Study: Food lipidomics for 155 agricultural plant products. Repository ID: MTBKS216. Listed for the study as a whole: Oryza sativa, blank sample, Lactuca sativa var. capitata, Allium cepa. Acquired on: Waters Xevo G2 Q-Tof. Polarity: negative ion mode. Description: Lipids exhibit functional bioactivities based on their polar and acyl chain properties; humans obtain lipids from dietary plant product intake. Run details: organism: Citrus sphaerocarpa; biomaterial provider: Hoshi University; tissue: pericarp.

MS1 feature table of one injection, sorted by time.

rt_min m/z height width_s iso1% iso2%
5.06 963.703 3.5e2 2 - -
5.06 816.582 1.6e2 2 - -
5.06 219.848 1.6e2 2 - -
5.06 915.689 1.3e2 1 - -
5.07 974.733 4.7e2 1 - -
5.07 877.675 3.9e2 3 - -
5.07 159.977 3.2e2 2 - -
5.07 674.478 2.9e2 2 - -
5.07 957.708 2.6e2 2 - -
5.07 121.043 2.0e2 2 - -
5.07 960.704 3.3e2 3 - -
5.07 694.448 2.7e2 4 - -
5.07 942.528 2.6e2 2 - -
5.08 984.694 5.3e2 2 - -
5.08 106.040 3.8e2 3 - -
5.08 845.581 2.5e2 2 - -
5.08 1055.683 2.3e2 2 - -
5.08 865.626 5.1e2 2 - -
5.08 966.709 3.1e2 3 - -
5.08 831.607 3.0e2 1 - -
5.08 195.811 2.9e2 3 - -
5.08 144.884 2.9e2 1 - -
5.08 804.578 2.4e2 5 - -
5.08 841.580 1.4e2 2 - -
5.09 985.727 3.4e2 2 - -
5.09 982.710 2.8e2 1 75 -
5.09 159.973 1.6e2 3 - -
5.09 504.419 4.5e2 2 - -
5.09 324.709 1.3e2 2 - -
5.10 844.590 4.0e2 2 - -
5.10 790.632 4.0e2 4 - -
5.10 699.503 2.8e2 2 - -
5.10 148.048 1.7e2 3 - -
5.11 859.627 2.7e2 2 - -
5.11 828.564 2.4e2 3 - -
5.11 791.649 1.4e2 3 - -
5.12 985.714 2.7e2 5 - -
5.12 255.232 2.2e2 3 - -
5.12 981.737 1.7e2 3 - -
5.12 1057.698 1.6e2 3 - -
5.13 932.698 6.3e2 6 - -
5.13 122.038 2.1e2 3 - -
5.13 961.719 1.6e2 4 - -
5.13 599.530 5.0e2 3 - -
5.13 144.880 2.7e2 4 - -
5.13 993.657 2.4e2 3 - -
5.13 115.002 1.6e2 2 - -
5.13 935.691 1.6e2 4 - -
5.14 1055.700 5.1e2 4 - -
5.14 699.489 2.6e2 5 - -
5.14 137.010 2.0e2 2 - -
5.14 1056.680 1.9e2 4 - -
5.15 934.693 4.5e2 3 - -
5.15 946.682 4.1e2 4 - -
5.15 698.471 2.2e2 4 - -
5.16 972.705 4.4e2 3 - -
5.16 993.677 3.2e2 2 - -
5.16 870.627 3.0e2 4 - -
5.16 138.014 2.6e2 2 - -
5.16 848.649 2.4e2 2 - -
5.16 673.463 2.3e2 3 - -
5.16 320.721 2.1e2 4 - -
5.16 160.049 1.4e2 2 - -
5.16 695.469 5.5e2 4 55 -
5.16 121.041 2.2e2 2 - -
5.16 600.534 1.6e2 2 - -
5.17 802.557 2.7e2 2 - -
5.17 802.629 5.4e2 6 - -
5.17 669.459 4.5e2 2 - -
5.17 159.976 3.4e2 1 - -
5.17 674.487 1.9e2 3 - -
5.17 947.698 3.1e2 2 - -
5.17 101.934 2.5e2 2 - -
5.17 133.014 2.3e2 2 - -
5.17 846.597 2.3e2 3 - -
5.17 954.567 1.8e2 4 - -
5.18 652.594 4.9e2 2 68 -
5.18 845.611 3.7e2 2 - -
5.18 724.541 2.8e2 4 - -
5.18 722.596 1.7e2 3 - -
5.18 134.034 1.5e2 3 - -
5.19 972.717 5.7e2 4 62 -
5.19 985.727 5.4e2 2 - -
5.19 812.569 5.1e2 5 - -
5.19 875.650 1.8e2 4 - -
5.19 696.467 5.0e2 2 - -
5.19 884.542 3.9e2 3 - -
5.19 197.807 3.0e2 2 - -
5.19 699.592 5.8e2 3 - -
5.19 1010.737 1.4e2 3 - -
5.20 684.619 4.4e2 2 - -
5.20 883.538 3.9e2 4 - -
5.20 730.603 2.1e2 3 - -
5.20 828.578 2.5e2 2 - -
5.21 559.449 3.7e2 3 - -
5.21 119.025 2.6e2 1 - -
5.21 485.285 2.1e2 4 - -
5.21 120.058 1.3e2 3 - -
5.21 946.700 5.4e2 4 - -
5.21 804.572 3.4e2 1 - -
5.21 144.885 2.4e2 2 - -
5.21 693.459 2.1e2 2 - -
5.21 734.466 1.6e2 4 - -
5.22 844.607 6.0e2 6 - -
5.22 195.815 5.3e2 2 - -
5.22 999.717 4.9e2 1 - -
5.22 846.613 3.2e2 4 - -
5.22 942.554 2.6e2 2 - -
5.22 322.712 2.5e2 2 - -
5.22 981.752 4.9e2 2 - -
5.22 883.548 3.5e2 2 - -
5.22 830.594 2.6e2 3 - -
5.22 845.599 4.1e2 3 - -
5.22 716.588 3.7e2 1 - -
5.22 970.740 3.1e2 1 - -
5.22 948.688 2.4e2 2 - -
5.22 559.436 1.8e2 4 - -
5.23 699.595 3.7e2 2 - -
5.23 875.605 1.9e2 2 - -
5.23 954.580 1.8e2 2 - -
5.23 144.881 5.6e2 8 - -
5.23 966.697 3.2e2 4 - -
5.23 197.806 1.8e2 3 - -
5.24 880.639 5.6e2 1 - -
5.24 798.603 2.9e2 2 - -
5.24 142.880 2.3e2 7 - -
5.24 800.546 1.9e2 2 - -
5.24 869.621 3.0e2 3 - -
5.25 693.453 4.6e2 2 - -
5.25 159.973 3.4e2 3 - -
5.25 134.036 2.5e2 2 - -
5.25 134.891 2.1e2 3 - -
5.25 959.711 1.8e2 2 - -
5.25 137.006 1.7e2 3 - -
5.25 843.601 5.2e2 1 - -
5.25 770.605 1.3e2 5 - -
5.25 124.048 2.7e2 2 - -
5.25 782.624 1.8e2 3 - -
5.25 937.573 1.6e2 5 - -
5.26 937.527 5.8e2 3 - -
5.26 794.572 3.8e2 2 - -
5.27 942.633 3.4e2 4 - -
5.27 1001.667 2.8e2 4 - -
5.27 976.706 2.6e2 3 - -
5.27 902.698 2.2e2 4 - -
5.28 734.580 5.2e2 6 - -
5.28 966.714 4.0e2 4 - -
5.28 769.571 2.3e2 4 - -
5.29 927.696 5.5e2 6 - -
5.29 1034.686 3.1e2 3 - -
5.29 882.644 2.8e2 5 - -
5.29 130.041 2.0e2 4 - -
5.31 111.011 5.6e2 3 - -
5.31 699.496 4.3e2 4 - -
5.31 159.980 2.8e2 4 - -
5.31 670.448 1.9e2 3 - -
5.32 798.608 3.0e2 3 - -
5.33 672.474 5.1e2 3 - -
5.33 947.696 5.1e2 3 - -
5.33 842.583 4.9e2 3 62 -
5.33 320.709 3.8e2 2 - -
5.33 968.716 1.7e2 3 - -
5.33 142.884 2.5e2 7 - -
5.33 804.564 1.9e2 4 - -
5.33 136.051 1.8e2 4 - -
5.34 192.025 1.3e2 2 - -
5.34 797.596 3.6e2 2 - -
5.34 322.711 3.0e2 3 - -
5.34 699.491 1.7e2 2 - -
5.34 828.576 1.4e2 3 - -
5.35 858.627 5.4e2 4 - -
5.35 673.477 4.1e2 3 38 -
5.36 882.634 3.0e2 3 - -
5.36 948.699 2.8e2 3 - -
5.36 881.636 2.0e2 2 - -
5.36 945.696 6.1e2 3 - -
5.36 987.745 5.3e2 2 54 -
5.36 121.037 1.6e2 2 - -
5.36 868.595 3.1e2 1 - -
5.36 685.476 1.4e2 2 - -
5.36 700.507 1.3e2 2 - -
5.37 859.636 3.0e2 2 - -
5.37 869.611 2.3e2 3 - -
5.37 840.578 2.2e2 3 - -
5.38 972.713 5.4e2 2 92 -
5.38 700.610 4.5e2 4 - -
5.38 691.581 2.8e2 1 - -
5.38 320.712 2.3e2 1 - -
5.39 890.693 6.1e2 2 - -
5.39 802.571 5.6e2 2 - -
5.39 1083.715 5.4e2 2 - -
5.39 774.595 2.8e2 1 - -
5.39 195.811 2.7e2 4 - -
5.39 734.459 1.9e2 1 - -
5.39 199.807 1.3e2 3 - -
5.39 690.582 4.7e2 3 - -
5.39 981.732 3.5e2 2 - -
5.39 941.669 3.2e2 2 - -
5.39 947.701 2.8e2 2 - -
5.39 882.624 2.2e2 1 - -
